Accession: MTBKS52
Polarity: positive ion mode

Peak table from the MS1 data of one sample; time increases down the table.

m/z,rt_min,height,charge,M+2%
599.536,16.37,1.3e1,-,-
927.266,16.37,1.0e1,-,-
105.960,16.37,1.0e1,-,-
569.586,16.37,9.4e0,-,-
640.673,16.37,9.1e0,-,-
603.567,16.38,2.1e1,-,-
672.629,16.38,1.5e1,-,-
554.562,16.39,3.5e1,-,-
630.589,16.39,3.1e1,-,-
243.888,16.39,2.7e1,-,-
111.524,16.39,1.8e1,-,-
623.620,16.39,1.7e1,-,-
157.090,16.39,1.3e1,-,-
528.555,16.39,1.2e1,-,-
576.555,16.40,3.3e1,-,-
636.636,16.40,2.9e1,-,-
510.498,16.40,2.1e1,-,-
523.513,16.40,1.7e1,-,-
359.247,16.40,1.4e1,-,-
149.938,16.40,9.8e0,-,-
624.634,16.40,2.5e1,-,-
646.620,16.40,2.4e1,-,-
575.531,16.40,2.4e1,-,-
615.142,16.40,2.2e1,-,-
602.579,16.40,2.1e1,-,-
565.548,16.40,1.9e1,-,-
718.716,16.40,1.3e1,-,-
186.977,16.40,1.2e1,-,-
273.165,16.41,2.9e1,-,-
667.688,16.41,1.1e1,-,-
286.912,16.41,8.0e0,-,-
551.525,16.42,1.8e1,-,-
680.686,16.42,1.8e1,-,-
637.634,16.42,1.5e1,-,-
100.014,16.42,1.2e1,-,-
504.464,16.42,8.1e0,-,-
614.463,16.42,7.1e0,-,-
190.903,16.42,7.1e0,-,-
101.507,16.42,7.1e0,-,-
638.235,16.43,3.5e1,-,-
632.616,16.43,2.8e1,-,-
567.559,16.43,2.7e1,-,-
651.652,16.43,1.8e1,-,-
702.679,16.43,1.0e1,-,-
482.467,16.43,9.1e0,-,-
577.555,16.44,2.5e1,-,-
100.507,16.44,2.5e1,-,-
630.601,16.44,2.0e1,-,-
556.570,16.44,1.9e1,-,-
571.484,16.44,1.0e1,-,-
103.958,16.45,2.9e1,-,-
140.997,16.45,1.9e1,-,-
626.548,16.45,1.4e1,-,-
102.090,16.45,1.3e1,-,-
171.148,16.45,8.1e0,-,-
763.454,16.45,4.1e0,-,-
648.647,16.46,2.6e1,-,-
670.634,16.46,1.3e1,-,-
170.097,16.46,1.3e1,-,-
654.205,16.46,1.0e1,-,-
620.601,16.46,3.4e1,-,-
639.222,16.46,2.9e1,-,-
406.336,16.46,2.5e1,-,-
617.564,16.46,2.0e1,-,-
391.303,16.46,1.6e1,-,-
149.024,16.46,1.1e1,-,-
565.535,16.47,1.9e1,-,-
520.487,16.47,1.8e1,-,-
443.328,16.47,1.8e1,-,-
601.538,16.47,1.5e1,-,-
112.090,16.47,1.1e1,-,-
638.212,16.48,3.1e1,-,-
217.112,16.48,2.0e1,-,-
572.515,16.48,1.5e1,-,-
145.954,16.48,1.3e1,-,-
665.694,16.48,1.1e1,-,-
537.501,16.48,1.1e1,-,-
644.609,16.49,2.4e1,-,-
540.543,16.49,2.2e1,-,-
586.533,16.49,1.6e1,-,-
573.489,16.49,1.1e1,-,-
147.932,16.49,1.1e1,-,-
407.353,16.49,9.1e0,-,-
143.961,16.50,2.9e1,-,-
581.576,16.50,2.2e1,-,-
588.546,16.50,2.1e1,-,-
628.567,16.50,1.7e1,-,-
250.178,16.50,1.5e1,-,-
113.023,16.50,7.1e0,-,-
610.620,16.51,3.4e1,-,-
636.643,16.51,2.6e1,-,-
602.560,16.51,1.9e1,-,-
102.072,16.51,1.0e1,-,-
468.449,16.51,6.1e0,-,-
553.545,16.51,2.1e1,-,-
642.606,16.51,1.9e1,-,-
597.602,16.51,1.9e1,-,-
301.147,16.51,1.3e1,-,-
566.562,16.52,3.6e1,-,-
620.614,16.52,3.5e1,-,-
